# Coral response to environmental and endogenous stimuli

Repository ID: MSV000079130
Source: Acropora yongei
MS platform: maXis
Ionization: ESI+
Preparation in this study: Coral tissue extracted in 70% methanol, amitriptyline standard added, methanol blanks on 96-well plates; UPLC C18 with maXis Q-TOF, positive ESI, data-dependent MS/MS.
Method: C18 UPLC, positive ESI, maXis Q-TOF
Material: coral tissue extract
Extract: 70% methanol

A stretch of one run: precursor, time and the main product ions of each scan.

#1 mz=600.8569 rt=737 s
| Mass | Int. |
| :-: | :-: |
| 90.9769 | 13 |
| 158.9625 | 11 |
| 200.9546 | 16 |
| 218.1256 | 8 |
| 226.9478 | 100 |
| 242.9183 | 9 |
| 294.9348 | 18 |
| 298.0537 | 8 |
| 362.9237 | 45 |
| 364.9375 | 9 |
| 430.9128 | 50 |
| 432.8986 | 11 |
| 498.8897 | 17 |
| 566.8885 | 12 |

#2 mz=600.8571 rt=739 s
| Mass | Int. |
| :-: | :-: |
| 158.9663 | 19 |
| 226.9489 | 100 |
| 227.9565 | 11 |
| 243.9335 | 14 |
| 294.9557 | 12 |
| 362.9241 | 41 |
| 394.8795 | 12 |
| 430.9137 | 70 |
| 463.2016 | 13 |
| 498.8895 | 18 |
| 500.9012 | 12 |
| 568.3648 | 13 |
| 575.2128 | 12 |
| 598.4036 | 15 |

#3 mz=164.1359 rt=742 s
| Mass | Int. |
| :-: | :-: |
| 83.9176 | 6 |
| 91.0561 | 8 |
| 120.0806 | 24 |
| 120.1266 | 7 |
| 121.0874 | 15 |
| 132.0774 | 6 |
| 134.0954 | 59 |
| 135.0667 | 8 |
| 135.1038 | 100 |
| 135.1488 | 7 |
| 136.1063 | 6 |
| 146.0874 | 6 |
| 148.1121 | 16 |
| 149.1184 | 21 |

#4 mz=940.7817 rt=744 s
| Mass | Int. |
| :-: | :-: |
| 158.9657 | 13 |
| 222.8565 | 14 |
| 226.9492 | 100 |
| 265.9738 | 15 |
| 294.9346 | 18 |
| 362.9226 | 20 |
| 430.9087 | 25 |
| 432.8898 | 14 |
| 498.9001 | 15 |
| 517.8788 | 14 |
| 537.9214 | 16 |
| 566.8920 | 18 |
| 740.9375 | 15 |
| 770.8660 | 15 |

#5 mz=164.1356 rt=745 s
| Mass | Int. |
| :-: | :-: |
| 106.0632 | 8 |
| 107.0732 | 7 |
| 117.0737 | 9 |
| 119.0798 | 9 |
| 120.0813 | 14 |
| 121.0850 | 8 |
| 134.0954 | 51 |
| 135.1031 | 100 |
| 136.1083 | 17 |
| 146.0991 | 13 |
| 148.1109 | 13 |
| 149.1183 | 25 |
| 150.1293 | 7 |
| 162.1255 | 10 |

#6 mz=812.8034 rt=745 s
| Mass | Int. |
| :-: | :-: |
| 135.1021 | 19 |
| 150.1266 | 100 |
| 151.1313 | 48 |
| 226.9477 | 75 |
| 227.8128 | 17 |
| 265.9558 | 24 |
| 294.9267 | 18 |
| 336.9215 | 31 |
| 469.9217 | 19 |
| 472.9162 | 26 |
| 537.9107 | 37 |
| 540.8798 | 31 |
| 566.8865 | 18 |
| 608.8794 | 23 |

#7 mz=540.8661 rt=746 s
| Mass | Int. |
| :-: | :-: |
| 129.9861 | 23 |
| 130.9887 | 8 |
| 132.9870 | 9 |
| 135.0006 | 8 |
| 158.9628 | 18 |
| 197.9752 | 18 |
| 198.9494 | 10 |
| 200.9500 | 100 |
| 201.9507 | 11 |
| 216.9279 | 10 |
| 226.9508 | 32 |
| 239.9650 | 8 |
| 299.2987 | 10 |
| 421.8846 | 8 |

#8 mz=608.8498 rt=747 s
| Mass | Int. |
| :-: | :-: |
| 95.0908 | 15 |
| 158.9628 | 20 |
| 200.9502 | 54 |
| 226.9495 | 35 |
| 228.9509 | 17 |
| 265.9655 | 38 |
| 270.9755 | 27 |
| 294.9449 | 15 |
| 336.9260 | 100 |
| 341.0239 | 17 |
| 404.9140 | 49 |
| 405.9227 | 16 |
| 413.3300 | 16 |
| 561.5184 | 15 |

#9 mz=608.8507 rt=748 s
| Mass | Int. |
| :-: | :-: |
| 129.9935 | 15 |
| 173.9712 | 14 |
| 200.9529 | 39 |
| 226.9499 | 30 |
| 265.9601 | 41 |
| 270.9732 | 19 |
| 336.9279 | 100 |
| 362.9160 | 38 |
| 378.8895 | 14 |
| 404.9193 | 33 |
| 405.9101 | 19 |
| 497.1199 | 15 |
| 573.3312 | 14 |
| 605.3605 | 14 |

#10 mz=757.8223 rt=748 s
| Mass | Int. |
| :-: | :-: |
| 158.9610 | 22 |
| 174.9938 | 15 |
| 200.9533 | 20 |
| 226.9507 | 100 |
| 265.9630 | 19 |
| 336.9334 | 18 |
| 353.1360 | 18 |
| 362.9321 | 26 |
| 401.9451 | 30 |
| 420.8786 | 29 |
| 430.9117 | 18 |
| 472.9041 | 18 |
| 556.8538 | 16 |
| 744.8412 | 15 |

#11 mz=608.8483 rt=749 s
| Mass | Int. |
| :-: | :-: |
| 131.9974 | 16 |
| 158.9619 | 22 |
| 160.9670 | 18 |
| 174.9326 | 25 |
| 200.9506 | 100 |
| 226.9484 | 47 |
| 265.9597 | 39 |
| 336.9284 | 40 |
| 337.9420 | 18 |
| 362.9247 | 14 |
| 404.9069 | 40 |
| 430.9042 | 20 |
| 472.8855 | 20 |
| 567.8906 | 16 |

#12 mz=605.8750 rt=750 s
| Mass | Int. |
| :-: | :-: |
| 106.9528 | 16 |
| 129.9858 | 54 |
| 158.9628 | 20 |
| 197.9717 | 32 |
| 200.9496 | 80 |
| 226.9532 | 100 |
| 227.9451 | 19 |
| 242.0474 | 12 |
| 265.9600 | 55 |
| 268.9341 | 14 |
| 311.9310 | 13 |
| 336.9265 | 15 |
| 475.3311 | 14 |
| 603.5820 | 15 |

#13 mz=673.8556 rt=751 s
| Mass | Int. |
| :-: | :-: |
| 129.9857 | 54 |
| 130.9890 | 23 |
| 158.9582 | 29 |
| 200.9505 | 42 |
| 226.9491 | 100 |
| 227.9532 | 17 |
| 265.9611 | 70 |
| 268.9403 | 22 |
| 336.9238 | 77 |
| 362.9206 | 21 |
| 379.9204 | 22 |
| 401.9419 | 18 |
| 507.1982 | 19 |
| 671.4442 | 20 |

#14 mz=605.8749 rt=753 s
| Mass | Int. |
| :-: | :-: |
| 129.9866 | 53 |
| 158.9629 | 16 |
| 198.9622 | 18 |
| 199.9797 | 17 |
| 200.9531 | 100 |
| 201.9574 | 18 |
| 216.9232 | 25 |
| 226.9487 | 73 |
| 265.9634 | 71 |
| 335.2163 | 16 |
| 336.9895 | 15 |
| 349.1386 | 16 |
| 362.9385 | 28 |
| 603.4140 | 18 |

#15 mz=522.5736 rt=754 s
| Mass | Int. |
| :-: | :-: |
| 111.1139 | 70 |
| 134.9993 | 66 |
| 158.9598 | 71 |
| 168.9893 | 54 |
| 181.0755 | 58 |
| 191.1088 | 75 |
| 217.9218 | 59 |
| 226.9536 | 87 |
| 269.9460 | 68 |
| 270.3090 | 62 |
| 294.1865 | 100 |
| 352.9246 | 72 |
| 385.2634 | 64 |
| 465.2448 | 79 |

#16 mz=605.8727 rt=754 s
| Mass | Int. |
| :-: | :-: |
| 90.9749 | 20 |
| 129.9845 | 18 |
| 158.9650 | 19 |
| 200.9512 | 100 |
| 219.0956 | 18 |
| 226.9524 | 46 |
| 227.9531 | 18 |
| 240.9640 | 16 |
| 265.9627 | 54 |
| 310.9258 | 18 |
| 333.9471 | 17 |
| 336.9314 | 17 |
| 406.8992 | 19 |
| 603.4139 | 20 |

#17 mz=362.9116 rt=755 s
| Mass | Int. |
| :-: | :-: |
| 90.9766 | 27 |
| 158.9643 | 100 |
| 159.9696 | 8 |
| 220.0994 | 8 |
| 226.9525 | 13 |
| 230.0597 | 12 |
| 231.0566 | 10 |
| 232.0610 | 21 |
| 233.0666 | 9 |
| 233.1730 | 7 |
| 240.0594 | 18 |
| 242.0571 | 8 |
| 253.0693 | 8 |
| 307.2081 | 9 |

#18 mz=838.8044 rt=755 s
| Mass | Int. |
| :-: | :-: |
| 158.9648 | 14 |
| 226.9524 | 100 |
| 294.9404 | 15 |
| 362.9284 | 54 |
| 363.9310 | 10 |
| 430.8696 | 7 |
| 430.9181 | 97 |
| 431.9239 | 12 |
| 498.9038 | 25 |
| 511.9120 | 6 |
| 566.8936 | 14 |
| 634.8776 | 11 |
| 702.8901 | 10 |
| 836.7446 | 6 |

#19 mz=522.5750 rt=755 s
| Mass | Int. |
| :-: | :-: |
| 123.0425 | 65 |
| 158.9649 | 38 |
| 163.0388 | 40 |
| 165.0832 | 28 |
| 181.0791 | 36 |
| 200.9553 | 50 |
| 226.9541 | 100 |
| 230.9235 | 38 |
| 270.3136 | 35 |
| 298.9174 | 28 |
| 316.1923 | 30 |
| 321.0555 | 42 |
| 387.0957 | 28 |
| 520.5168 | 35 |

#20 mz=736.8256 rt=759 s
| Mass | Int. |
| :-: | :-: |
| 158.9645 | 16 |
| 226.9523 | 100 |
| 227.0685 | 9 |
| 227.9571 | 11 |
| 228.9558 | 10 |
| 243.9337 | 11 |
| 362.9299 | 23 |
| 430.9122 | 25 |
| 498.9142 | 13 |
| 500.9140 | 10 |
| 515.8729 | 9 |
| 566.8992 | 27 |
| 634.8785 | 16 |
| 702.8770 | 10 |

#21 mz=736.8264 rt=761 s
| Mass | Int. |
| :-: | :-: |
| 158.9635 | 22 |
| 226.9501 | 100 |
| 228.9555 | 11 |
| 265.9594 | 11 |
| 294.9434 | 18 |
| 362.9291 | 27 |
| 363.9405 | 15 |
| 364.2389 | 11 |
| 405.9135 | 11 |
| 430.9131 | 42 |
| 431.9354 | 11 |
| 566.8936 | 11 |
| 634.8781 | 15 |
| 702.8641 | 34 |

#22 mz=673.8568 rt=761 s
| Mass | Int. |
| :-: | :-: |
| 129.9890 | 19 |
| 198.9591 | 17 |
| 200.9511 | 73 |
| 226.9533 | 100 |
| 257.0322 | 16 |
| 265.9646 | 77 |
| 294.9433 | 28 |
| 310.9268 | 20 |
| 336.9262 | 46 |
| 430.9076 | 17 |
| 446.9077 | 21 |
| 502.8737 | 17 |
| 539.0814 | 17 |
| 583.8677 | 16 |

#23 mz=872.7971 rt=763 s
| Mass | Int. |
| :-: | :-: |
| 158.9656 | 32 |
| 226.9522 | 73 |
| 294.9413 | 30 |
| 362.9290 | 36 |
| 393.2996 | 25 |
| 430.9186 | 100 |
| 466.2331 | 17 |
| 566.8771 | 19 |
| 598.8439 | 24 |
| 634.8808 | 27 |
| 702.8661 | 20 |
| 770.8943 | 22 |
| 770.9517 | 19 |
| 838.8770 | 19 |

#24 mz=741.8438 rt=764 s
| Mass | Int. |
| :-: | :-: |
| 129.9899 | 22 |
| 200.9528 | 33 |
| 216.9213 | 31 |
| 226.9527 | 100 |
| 263.2039 | 19 |
| 265.9638 | 50 |
| 294.9382 | 30 |
| 333.9510 | 30 |
| 336.9295 | 67 |
| 363.9287 | 22 |
| 378.9052 | 21 |
| 404.9121 | 43 |
| 469.9317 | 22 |
| 499.9090 | 21 |

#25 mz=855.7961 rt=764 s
| Mass | Int. |
| :-: | :-: |
| 160.9711 | 16 |
| 226.9502 | 100 |
| 242.9234 | 33 |
| 294.9382 | 18 |
| 362.9265 | 22 |
| 378.8879 | 16 |
| 420.9001 | 16 |
| 430.9179 | 34 |
| 447.8941 | 27 |
| 448.9030 | 19 |
| 474.3599 | 16 |
| 569.2913 | 16 |
| 634.8796 | 16 |
| 734.8367 | 17 |

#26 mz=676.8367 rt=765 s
| Mass | Int. |
| :-: | :-: |
| 123.0397 | 21 |
| 158.9619 | 39 |
| 169.0565 | 25 |
| 200.9536 | 23 |
| 226.9496 | 70 |
| 336.9279 | 100 |
| 362.9332 | 35 |
| 401.9380 | 52 |
| 404.9226 | 90 |
| 472.9085 | 48 |
| 472.9863 | 25 |
| 540.8956 | 26 |
| 634.8839 | 21 |
| 651.8473 | 26 |

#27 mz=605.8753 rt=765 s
| Mass | Int. |
| :-: | :-: |
| 90.9777 | 16 |
| 106.9496 | 17 |
| 129.9879 | 25 |
| 158.9630 | 26 |
| 159.9726 | 18 |
| 200.9511 | 100 |
| 201.9638 | 16 |
| 226.9521 | 80 |
| 242.0650 | 15 |
| 242.9296 | 17 |
| 243.9419 | 25 |
| 265.9600 | 80 |
| 361.1902 | 18 |
| 362.9307 | 30 |

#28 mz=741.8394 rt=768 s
| Mass | Int. |
| :-: | :-: |
| 158.9602 | 34 |
| 200.9497 | 40 |
| 226.9522 | 100 |
| 265.9596 | 58 |
| 266.9593 | 32 |
| 333.9514 | 27 |
| 336.9276 | 36 |
| 362.9234 | 48 |
| 401.9371 | 32 |
| 404.9154 | 46 |
| 409.1212 | 20 |
| 430.9117 | 46 |
| 469.9189 | 30 |
| 472.9099 | 22 |

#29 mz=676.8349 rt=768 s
| Mass | Int. |
| :-: | :-: |
| 200.9508 | 23 |
| 226.9546 | 50 |
| 242.9280 | 18 |
| 265.9608 | 18 |
| 270.9776 | 23 |
| 333.9511 | 17 |
| 336.9248 | 100 |
| 362.9280 | 36 |
| 401.9344 | 26 |
| 404.9145 | 51 |
| 430.9134 | 16 |
| 469.9138 | 24 |
| 472.8936 | 34 |
| 540.8945 | 28 |

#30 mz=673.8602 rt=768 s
| Mass | Int. |
| :-: | :-: |
| 129.9871 | 17 |
| 158.9612 | 24 |
| 194.1273 | 17 |
| 200.9503 | 100 |
| 226.9526 | 37 |
| 243.9258 | 16 |
| 265.9606 | 39 |
| 268.9391 | 30 |
| 336.9221 | 29 |
| 366.8965 | 16 |
| 367.1901 | 17 |
| 379.9072 | 21 |
| 605.4354 | 18 |
| 640.4004 | 16 |

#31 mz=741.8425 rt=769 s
| Mass | Int. |
| :-: | :-: |
| 129.9845 | 13 |
| 158.9618 | 20 |
| 200.9538 | 65 |
| 226.9494 | 100 |
| 265.9605 | 60 |
| 294.9369 | 13 |
| 336.9272 | 51 |
| 337.0042 | 16 |
| 362.9222 | 28 |
| 399.8788 | 16 |
| 401.9380 | 24 |
| 404.9084 | 28 |
| 430.9048 | 22 |
| 472.8977 | 23 |

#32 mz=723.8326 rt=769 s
| Mass | Int. |
| :-: | :-: |
| 158.9793 | 23 |
| 226.9532 | 100 |
| 265.9619 | 25 |
| 362.9234 | 40 |
| 363.9263 | 20 |
| 469.9338 | 21 |
| 472.8982 | 35 |
| 498.8907 | 30 |
| 516.8953 | 19 |
| 540.9004 | 33 |
| 605.8924 | 18 |
| 608.8950 | 36 |
| 634.8868 | 31 |
| 685.4286 | 28 |

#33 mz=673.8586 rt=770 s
| Mass | Int. |
| :-: | :-: |
| 129.9863 | 13 |
| 158.9625 | 23 |
| 196.1733 | 13 |
| 200.9521 | 54 |
| 226.9545 | 59 |
| 265.9603 | 100 |
| 268.9467 | 16 |
| 268.9665 | 13 |
| 306.2330 | 13 |
| 336.9278 | 46 |
| 362.9312 | 32 |
| 401.9749 | 16 |
| 404.9065 | 15 |
| 473.4177 | 15 |

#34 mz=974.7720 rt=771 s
| Mass | Int. |
| :-: | :-: |
| 158.9624 | 47 |
| 226.9508 | 82 |
| 227.9518 | 20 |
| 294.9381 | 20 |
| 362.9267 | 40 |
| 430.9129 | 94 |
| 498.9009 | 100 |
| 499.9063 | 24 |
| 566.8929 | 80 |
| 567.9167 | 23 |
| 634.8734 | 64 |
| 702.8658 | 37 |
| 770.8546 | 31 |
| 838.8454 | 38 |

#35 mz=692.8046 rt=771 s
| Mass | Int. |
| :-: | :-: |
| 158.9625 | 25 |
| 200.9571 | 29 |
| 216.9190 | 65 |
| 218.9119 | 24 |
| 226.9511 | 100 |
| 226.9843 | 29 |
| 227.9604 | 23 |
| 265.9631 | 21 |
| 270.9768 | 21 |
| 336.9264 | 26 |
| 352.8934 | 28 |
| 362.9285 | 27 |
| 371.8874 | 20 |
| 420.8795 | 23 |

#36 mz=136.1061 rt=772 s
| Mass | Int. |
| :-: | :-: |
| 91.0589 | 6 |
| 92.0510 | 5 |
| 93.0705 | 5 |
| 96.0575 | 5 |
| 104.0586 | 5 |
| 105.0566 | 7 |
| 106.0642 | 25 |
| 106.0843 | 6 |
| 120.0805 | 67 |
| 121.0885 | 100 |
| 121.1435 | 5 |
| 121.1610 | 7 |
| 122.0929 | 11 |
| 134.0971 | 28 |

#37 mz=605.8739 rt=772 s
| Mass | Int. |
| :-: | :-: |
| 200.9514 | 36 |
| 226.9506 | 63 |
| 249.1906 | 18 |
| 265.9628 | 100 |
| 268.9350 | 18 |
| 294.9412 | 26 |
| 333.9445 | 22 |
| 336.9237 | 75 |
| 362.9303 | 28 |
| 379.9148 | 18 |
| 401.9466 | 18 |
| 404.9182 | 21 |
| 472.8868 | 28 |
| 498.9037 | 29 |

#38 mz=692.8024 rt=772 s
| Mass | Int. |
| :-: | :-: |
| 158.9642 | 37 |
| 200.9498 | 15 |
| 216.9206 | 78 |
| 226.9532 | 100 |
| 227.9559 | 17 |
| 265.9715 | 18 |
| 284.9110 | 31 |
| 311.0398 | 21 |
| 336.9238 | 19 |
| 404.9113 | 18 |
| 456.8241 | 19 |
| 472.8994 | 17 |
| 480.8940 | 16 |
| 691.1499 | 16 |

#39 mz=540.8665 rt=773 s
| Mass | Int. |
| :-: | :-: |
| 129.9865 | 18 |
| 197.9691 | 12 |
| 200.9513 | 100 |
| 226.9512 | 42 |
| 228.9563 | 12 |
| 265.9616 | 19 |
| 270.9817 | 12 |
| 294.9736 | 11 |
| 302.9845 | 13 |
| 336.9295 | 26 |
| 447.9346 | 11 |
| 497.2479 | 11 |
| 498.9005 | 12 |
| 502.8687 | 13 |

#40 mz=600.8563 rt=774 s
| Mass | Int. |
| :-: | :-: |
| 158.9640 | 17 |
| 159.9640 | 6 |
| 226.9509 | 100 |
| 227.9532 | 7 |
| 227.9756 | 8 |
| 294.9385 | 13 |
| 299.1962 | 7 |
| 336.9118 | 10 |
| 362.9263 | 27 |
| 420.9052 | 6 |
| 430.9122 | 34 |
| 433.8543 | 6 |
| 498.8998 | 18 |
| 566.8807 | 11 |

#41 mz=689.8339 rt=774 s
| Mass | Int. |
| :-: | :-: |
| 158.9643 | 38 |
| 226.9510 | 100 |
| 265.9591 | 25 |
| 294.9428 | 38 |
| 295.9382 | 24 |
| 336.9264 | 32 |
| 337.9281 | 24 |
| 362.9251 | 40 |
| 404.9329 | 23 |
| 420.8812 | 35 |
| 421.8979 | 20 |
| 430.9174 | 38 |
| 472.8941 | 21 |
| 686.4389 | 23 |

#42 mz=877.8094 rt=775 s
| Mass | Int. |
| :-: | :-: |
| 158.9625 | 57 |
| 226.9519 | 100 |
| 265.9564 | 30 |
| 362.9248 | 35 |
| 401.9336 | 55 |
| 404.9132 | 37 |
| 430.9108 | 36 |
| 469.9149 | 40 |
| 472.8971 | 28 |
| 498.9041 | 27 |
| 540.8813 | 36 |
| 541.8839 | 26 |
| 608.9731 | 25 |
| 624.8599 | 24 |

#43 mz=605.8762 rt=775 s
| Mass | Int. |
| :-: | :-: |
| 129.9828 | 18 |
| 158.9640 | 16 |
| 197.9751 | 37 |
| 200.9502 | 100 |
| 224.9684 | 14 |
| 226.9478 | 47 |
| 228.9560 | 14 |
| 265.9608 | 22 |
| 304.9654 | 16 |
| 311.9278 | 17 |
| 336.9274 | 22 |
| 361.7476 | 16 |
| 535.1458 | 15 |
| 592.8450 | 15 |

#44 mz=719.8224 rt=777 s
| Mass | Int. |
| :-: | :-: |
| 200.9518 | 17 |
| 226.9493 | 100 |
| 242.9209 | 46 |
| 243.8010 | 17 |
| 243.9449 | 34 |
| 265.9628 | 22 |
| 310.9265 | 25 |
| 311.9309 | 17 |
| 336.9294 | 34 |
| 362.9214 | 20 |
| 379.9016 | 18 |
| 430.9229 | 22 |
| 541.8855 | 17 |
| 653.0060 | 17 |

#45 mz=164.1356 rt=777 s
| Mass | Int. |
| :-: | :-: |
| 106.0641 | 6 |
| 115.0519 | 7 |
| 119.0784 | 7 |
| 120.0809 | 22 |
| 122.0916 | 6 |
| 132.0806 | 10 |
| 134.0966 | 58 |
| 135.1040 | 100 |
| 136.1070 | 16 |
| 137.1114 | 6 |
| 146.0950 | 6 |
| 148.1121 | 21 |
| 149.1227 | 30 |
| 150.1303 | 7 |

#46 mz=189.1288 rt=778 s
| Mass | Int. |
| :-: | :-: |
| 105.0683 | 14 |
| 109.0818 | 12 |
| 134.0964 | 100 |
| 135.0868 | 13 |
| 144.0841 | 13 |
| 145.0795 | 13 |
| 146.1049 | 16 |
| 149.1189 | 30 |
| 159.0919 | 14 |
| 159.1125 | 18 |
| 160.1107 | 22 |
| 161.1196 | 12 |
| 174.1161 | 12 |
| 175.1312 | 11 |

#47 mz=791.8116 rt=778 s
| Mass | Int. |
| :-: | :-: |
| 226.9510 | 100 |
| 227.9591 | 14 |
| 294.9432 | 40 |
| 336.9315 | 23 |
| 362.9189 | 27 |
| 376.3187 | 20 |
| 408.9763 | 16 |
| 410.8540 | 15 |
| 430.9138 | 25 |
| 438.9721 | 16 |
| 542.9760 | 16 |
| 566.8878 | 15 |
| 634.8954 | 15 |
| 725.2949 | 16 |

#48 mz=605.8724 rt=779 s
| Mass | Int. |
| :-: | :-: |
| 116.0549 | 17 |
| 129.9877 | 32 |
| 158.9674 | 59 |
| 200.9519 | 100 |
| 201.9600 | 24 |
| 218.9148 | 16 |
| 226.9500 | 48 |
| 265.9586 | 84 |
| 295.9455 | 17 |
| 298.9282 | 16 |
| 362.9190 | 17 |
| 366.9147 | 17 |
| 404.9084 | 18 |
| 603.4163 | 20 |

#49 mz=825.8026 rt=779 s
| Mass | Int. |
| :-: | :-: |
| 129.9889 | 19 |
| 132.9875 | 17 |
| 158.9614 | 19 |
| 226.9508 | 100 |
| 227.9459 | 34 |
| 290.1573 | 17 |
| 362.9259 | 23 |
| 363.9358 | 18 |
| 421.9067 | 20 |
| 430.9155 | 34 |
| 556.8608 | 16 |
| 566.8848 | 25 |
| 624.8434 | 22 |
| 692.8293 | 24 |

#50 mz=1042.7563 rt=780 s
| Mass | Int. |
| :-: | :-: |
| 129.9886 | 13 |
| 158.9634 | 14 |
| 226.9495 | 100 |
| 362.9302 | 44 |
| 430.9150 | 54 |
| 431.9182 | 26 |
| 498.8959 | 23 |
| 566.8827 | 44 |
| 634.8677 | 64 |
| 702.8632 | 57 |
| 702.9317 | 16 |
| 770.8394 | 40 |
| 771.8501 | 18 |
| 838.8451 | 18 |

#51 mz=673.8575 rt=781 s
| Mass | Int. |
| :-: | :-: |
| 129.9840 | 21 |
| 158.9637 | 16 |
| 200.9504 | 89 |
| 226.9491 | 100 |
| 265.9572 | 44 |
| 266.9538 | 17 |
| 267.9648 | 15 |
| 294.9379 | 15 |
| 336.9256 | 60 |
| 401.9251 | 16 |
| 430.9031 | 30 |
| 431.9276 | 17 |
| 456.8827 | 18 |
| 561.2521 | 19 |

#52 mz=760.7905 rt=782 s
| Mass | Int. |
| :-: | :-: |
| 129.9882 | 22 |
| 200.9523 | 38 |
| 216.9200 | 25 |
| 226.9485 | 100 |
| 294.9330 | 36 |
| 352.8937 | 45 |
| 353.9087 | 21 |
| 362.9289 | 33 |
| 404.9156 | 30 |
| 420.8862 | 27 |
| 430.9142 | 23 |
| 540.8952 | 48 |
| 566.8895 | 21 |
| 608.8880 | 21 |

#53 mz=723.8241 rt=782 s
| Mass | Int. |
| :-: | :-: |
| 158.9609 | 26 |
| 226.9491 | 100 |
| 265.9566 | 18 |
| 362.9258 | 37 |
| 393.2932 | 14 |
| 408.9852 | 17 |
| 430.9121 | 20 |
| 447.8951 | 18 |
| 461.9363 | 17 |
| 472.8932 | 31 |
| 566.8942 | 17 |
| 608.8755 | 22 |
| 676.8485 | 16 |
| 685.4454 | 32 |

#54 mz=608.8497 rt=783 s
| Mass | Int. |
| :-: | :-: |
| 129.9884 | 6 |
| 135.0002 | 11 |
| 158.9599 | 14 |
| 200.9502 | 100 |
| 201.0351 | 7 |
| 226.9505 | 16 |
| 239.9622 | 7 |
| 265.9618 | 8 |
| 268.9407 | 6 |
| 271.9873 | 7 |
| 295.1433 | 7 |
| 379.9147 | 7 |
| 430.9052 | 10 |
| 447.9139 | 9 |

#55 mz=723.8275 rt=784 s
| Mass | Int. |
| :-: | :-: |
| 158.9657 | 68 |
| 200.9522 | 47 |
| 226.9491 | 100 |
| 242.9209 | 21 |
| 294.9360 | 24 |
| 352.9172 | 20 |
| 362.9232 | 43 |
| 430.9081 | 50 |
| 431.9145 | 19 |
| 447.9202 | 18 |
| 498.9028 | 35 |
| 566.8733 | 21 |
| 608.8726 | 42 |
| 608.9861 | 26 |

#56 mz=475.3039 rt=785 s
| Mass | Int. |
| :-: | :-: |
| 133.9827 | 26 |
| 135.0074 | 14 |
| 158.9610 | 15 |
| 174.9380 | 18 |
| 200.0576 | 18 |
| 200.9477 | 100 |
| 200.9763 | 15 |
| 201.9452 | 25 |
| 227.9602 | 19 |
| 241.0763 | 14 |
| 251.0973 | 16 |
| 253.1419 | 22 |
| 272.9143 | 13 |
| 473.4067 | 13 |

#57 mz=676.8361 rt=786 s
| Mass | Int. |
| :-: | :-: |
| 158.9628 | 19 |
| 200.9511 | 100 |
| 201.9558 | 21 |
| 202.9565 | 14 |
| 226.9498 | 63 |
| 265.9633 | 14 |
| 268.9337 | 26 |
| 310.9282 | 21 |
| 336.9257 | 88 |
| 337.9287 | 17 |
| 362.9260 | 27 |
| 404.9125 | 34 |
| 430.9095 | 22 |
| 514.9005 | 19 |

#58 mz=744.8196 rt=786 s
| Mass | Int. |
| :-: | :-: |
| 158.9630 | 16 |
| 200.9506 | 38 |
| 226.9489 | 76 |
| 336.9252 | 64 |
| 404.9184 | 39 |
| 430.9089 | 30 |
| 472.9011 | 100 |
| 490.8692 | 12 |
| 498.8928 | 26 |
| 540.8861 | 45 |
| 541.9124 | 13 |
| 608.8701 | 12 |
| 608.9062 | 24 |
| 719.1628 | 11 |

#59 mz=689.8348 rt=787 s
| Mass | Int. |
| :-: | :-: |
| 158.9646 | 12 |
| 226.9508 | 100 |
| 294.9377 | 13 |
| 336.9278 | 13 |
| 352.8975 | 15 |
| 362.9262 | 38 |
| 420.8862 | 16 |
| 430.9104 | 30 |
| 472.9033 | 45 |
| 498.8975 | 18 |
| 540.8881 | 13 |
| 608.8806 | 24 |
| 619.6183 | 11 |
| 634.8651 | 14 |

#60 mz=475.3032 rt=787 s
| Mass | Int. |
| :-: | :-: |
| 132.9858 | 28 |
| 158.9616 | 73 |
| 173.0797 | 42 |
| 200.9517 | 100 |
| 201.9541 | 59 |
| 226.9485 | 77 |
| 231.1085 | 28 |
| 242.9344 | 34 |
| 243.9435 | 35 |
| 373.2312 | 34 |
| 385.8511 | 33 |
| 442.1703 | 36 |
| 472.2653 | 30 |
| 473.3861 | 36 |
